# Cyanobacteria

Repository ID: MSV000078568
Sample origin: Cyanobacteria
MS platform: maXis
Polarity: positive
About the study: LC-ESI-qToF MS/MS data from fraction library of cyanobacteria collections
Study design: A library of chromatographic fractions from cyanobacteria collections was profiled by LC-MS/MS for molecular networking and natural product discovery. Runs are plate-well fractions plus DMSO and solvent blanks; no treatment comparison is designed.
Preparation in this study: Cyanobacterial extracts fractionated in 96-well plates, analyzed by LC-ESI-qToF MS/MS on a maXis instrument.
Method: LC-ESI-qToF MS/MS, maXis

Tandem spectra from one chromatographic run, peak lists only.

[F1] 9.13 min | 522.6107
520.3745 1000 / 263.1626 622 / 376.2439 612 / 519.8406 602 / 479.2222 561 / 483.2819 561 / 320.2201 551 / 452.2541 551 / 193.1165 530 / 520.3030 530 / 184.8915 520 / 203.1496 520 / 442.4920 520 / 504.4615 510

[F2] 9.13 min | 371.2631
327.2619 1000 / 369.3007 226 / 154.0291 189 / 331.8439 189 / 351.3032 189 / 369.3751 185 / 245.9925 181 / 299.1681 181 / 284.2729 169 / 368.4206 169 / 328.2523 160 / 159.1222 156 / 314.1861 156 / 185.1123 152

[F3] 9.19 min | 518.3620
208.0562 1000 / 516.5117 974 / 516.2453 907 / 436.2041 842 / 503.3254 842 / 181.1201 829 / 225.1430 671 / 283.9579 671 / 162.0576 645 / 169.0989 631 / 226.9490 631 / 340.1878 631 / 303.2113 619 / 480.2561 619

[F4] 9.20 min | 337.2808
277.2519 1000 / 278.2531 384 / 319.2578 349 / 335.2496 338 / 233.1871 295 / 335.1894 235 / 276.2410 214 / 219.1673 203 / 320.2629 197 / 205.1501 189 / 220.1796 178 / 276.8888 168 / 193.1696 165 / 235.1595 143

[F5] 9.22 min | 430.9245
138.0373 1000 / 278.0999 490 / 206.0962 369 / 249.1495 369 / 126.0315 361 / 248.1630 357 / 125.0265 353 / 158.9656 336 / 247.1423 328 / 226.9536 311 / 204.0906 307 / 152.0545 274 / 311.2973 266 / 373.9517 253

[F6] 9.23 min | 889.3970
473.1750 1000 / 474.1791 717 / 407.2054 647 / 507.1781 421 / 865.4196 406 / 472.1583 375 / 316.1675 360 / 440.1904 326 / 408.2238 322 / 421.1735 318 / 866.4257 287 / 476.1655 264 / 455.3097 261 / 136.1003 238

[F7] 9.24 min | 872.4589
278.1028 1000 / 246.1311 534 / 247.1370 349 / 279.1071 346 / 310.0790 296 / 248.1439 275 / 419.2235 239 / 163.1137 222 / 280.1067 182 / 451.2100 172 / 452.2064 172 / 474.1958 169 / 869.3776 161 / 292.0849 158

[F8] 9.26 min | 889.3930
865.4247 1000 / 507.1791 699 / 441.2159 463 / 475.1880 452 / 473.1779 450 / 866.4308 400 / 407.2176 301 / 867.4138 288 / 439.1849 247 / 849.4667 208 / 442.2241 197 / 506.1651 195 / 226.9528 183 / 476.1891 160

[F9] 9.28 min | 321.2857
319.2204 1000 / 290.2010 293 / 230.1772 239 / 208.1283 212 / 251.1212 203 / 309.2905 203 / 228.0993 198 / 225.1136 194 / 243.1464 189 / 319.1365 185 / 96.0873 176 / 296.1587 176 / 297.2724 171 / 131.0858 162

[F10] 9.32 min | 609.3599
421.2437 1000 / 582.3013 972 / 507.2839 667 / 606.4443 629 / 406.9532 620 / 523.2916 574 / 308.1327 509 / 359.1697 509 / 199.1291 500 / 352.2659 500 / 522.2998 481 / 263.1562 472 / 428.1968 463 / 541.8316 444

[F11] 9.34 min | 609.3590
522.2960 1000 / 421.2394 826 / 581.3149 800 / 582.3047 610 / 523.2830 410 / 479.2432 367 / 507.2736 361 / 436.2510 338 / 226.9541 279 / 535.3011 275 / 523.3296 272 / 493.2482 269 / 524.2896 249 / 563.2950 226

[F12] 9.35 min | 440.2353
248.1490 1000 / 437.2387 648 / 246.1257 520 / 278.1055 367 / 418.7001 322 / 263.1522 318 / 384.2175 315 / 290.1438 311 / 249.1407 307 / 417.6997 303 / 417.2058 300 / 385.2337 288 / 429.2565 266 / 262.1207 262

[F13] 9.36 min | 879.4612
459.2094 1000 / 877.4265 510 / 441.1974 315 / 460.2189 284 / 461.2067 215 / 423.1866 159 / 226.9553 125 / 278.1036 94 / 261.1395 90 / 462.1983 83 / 443.1936 81 / 444.1997 77 / 442.2066 74 / 491.1872 74

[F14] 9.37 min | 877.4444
459.2103 1000 / 441.1995 439 / 460.2159 289 / 423.1868 162 / 461.2117 161 / 442.2115 111 / 491.1747 92 / 462.2037 82 / 226.9469 78 / 396.2182 78 / 243.1025 68 / 410.2365 68 / 216.1422 66 / 429.2646 60

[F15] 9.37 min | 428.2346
419.2177 1000 / 278.1016 286 / 295.1296 283 / 420.2207 257 / 206.1015 156 / 138.0365 143 / 421.2177 142 / 279.1027 139 / 125.0281 113 / 385.2367 98 / 374.2396 73 / 402.2057 68 / 217.1037 67 / 261.1408 67

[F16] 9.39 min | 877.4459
459.2086 1000 / 441.1971 256 / 523.6058 154 / 461.2043 144 / 460.2110 143 / 283.1368 136 / 226.9489 133 / 874.5379 123 / 462.2136 110 / 409.2261 109 / 297.1858 102 / 443.1813 100 / 396.2195 99 / 284.2728 92

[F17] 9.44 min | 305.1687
303.1325 1000 / 303.1017 794 / 303.2300 762 / 247.1015 598 / 188.1263 577 / 125.0900 495 / 290.0478 495 / 215.1401 474 / 302.1451 474 / 269.0039 412 / 283.8672 412 / 189.1263 381 / 289.1304 381 / 266.2733 371

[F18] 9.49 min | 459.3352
457.3683 1000 / 457.3111 503 / 437.7299 469 / 188.0962 455 / 259.0270 414 / 285.2632 372 / 376.9850 372 / 302.2072 366 / 218.9678 345 / 161.1210 338 / 159.1197 331 / 172.1207 331 / 175.9261 331 / 213.1603 331

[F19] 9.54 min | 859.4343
473.1730 1000 / 409.2247 610 / 474.1782 577 / 407.2164 540 / 475.1848 540 / 476.1925 323 / 477.1902 273 / 472.1628 196 / 341.1637 189 / 443.2260 171 / 408.2109 157 / 441.1960 157 / 500.4303 148 / 226.9488 141

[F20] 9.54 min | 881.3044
471.1047 1000 / 473.1013 920 / 472.1078 323 / 172.1160 240 / 474.1047 182 / 475.0989 127 / 116.0535 57 / 270.0255 48 / 128.1436 34 / 286.0365 33 / 476.1029 30 / 522.5937 27 / 173.1177 26 / 288.0311 25

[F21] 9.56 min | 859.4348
475.1852 1000 / 473.1733 936 / 476.1929 286 / 407.2138 282 / 474.1753 213 / 409.2259 205 / 477.1835 202 / 410.2354 161 / 408.2169 149 / 244.1663 98 / 441.1936 91 / 472.1592 75 / 439.1810 72

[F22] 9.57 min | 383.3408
383.3393 1000 / 367.3379 868 / 381.2952 556 / 159.1169 517 / 289.2548 459 / 368.3348 449 / 173.1325 424 / 365.3246 420 / 147.1139 410 / 161.1320 390 / 205.1937 390 / 182.9077 327 / 135.1200 317 / 271.2063 312

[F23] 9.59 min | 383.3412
367.3319 1000 / 365.3235 933 / 177.1225 602 / 173.1335 597 / 105.0691 566 / 231.1707 518 / 177.1605 464 / 184.1337 428 / 133.0986 422 / 290.2655 379 / 159.1162 361 / 271.2402 361 / 137.1024 349 / 381.2948 343

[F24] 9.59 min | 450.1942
206.0976 1000 / 385.2357 971 / 138.0381 867 / 417.2017 803 / 278.1048 728 / 263.1573 694 / 125.0264 676 / 164.0484 526 / 192.0855 474 / 178.0673 462 / 418.2143 451 / 264.1603 405 / 220.1156 399 / 387.2476 393

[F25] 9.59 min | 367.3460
159.1177 1000 / 145.1013 783 / 133.0994 760 / 173.1314 543 / 146.1044 394 / 157.0995 377 / 144.1010 349 / 233.2230 320 / 365.1692 314 / 247.2468 297 / 187.1343 291 / 95.0931 286 / 131.0836 286 / 165.1637 286

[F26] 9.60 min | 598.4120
596.3917 1000 / 595.3874 560 / 484.2873 492 / 331.2208 475 / 297.1447 449 / 365.1895 432 / 122.0338 424 / 221.1132 424 / 272.1617 407 / 595.9137 407 / 150.1259 398 / 264.9308 390 / 369.1769 390 / 311.3011 381

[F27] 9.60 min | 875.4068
471.1052 1000 / 473.1015 325 / 172.1143 198 / 472.1024 132 / 475.1971 123 / 471.0480 76 / 517.3641 75 / 179.0908 72 / 176.1109 66 / 367.2834 61 / 310.9853 59 / 460.1831 57 / 531.8704 57 / 713.9888 57

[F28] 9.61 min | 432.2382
278.1029 1000 / 236.1166 968 / 226.9487 917 / 276.1749 725 / 413.3336 615 / 248.1530 603 / 164.0526 597 / 138.0397 590 / 152.0520 565 / 312.2879 545 / 158.9646 539 / 294.9346 539 / 306.1389 513 / 247.1390 494

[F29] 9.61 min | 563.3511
158.9656 1000 / 561.4278 742 / 561.3857 723 / 362.9190 604 / 393.2641 574 / 561.3466 544 / 533.3621 535 / 412.3644 505 / 217.2078 495 / 430.9190 485 / 144.1128 465 / 358.9092 445 / 215.0756 435 / 295.3502 435

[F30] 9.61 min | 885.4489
473.1017 1000 / 471.1037 772 / 172.1109 495 / 474.1006 353 / 475.0943 289 / 473.1556 237 / 408.2189 228 / 522.5958 216 / 501.2020 195 / 477.1031 179 / 542.9383 173 / 500.2138 170 / 881.6083 164 / 345.1772 161
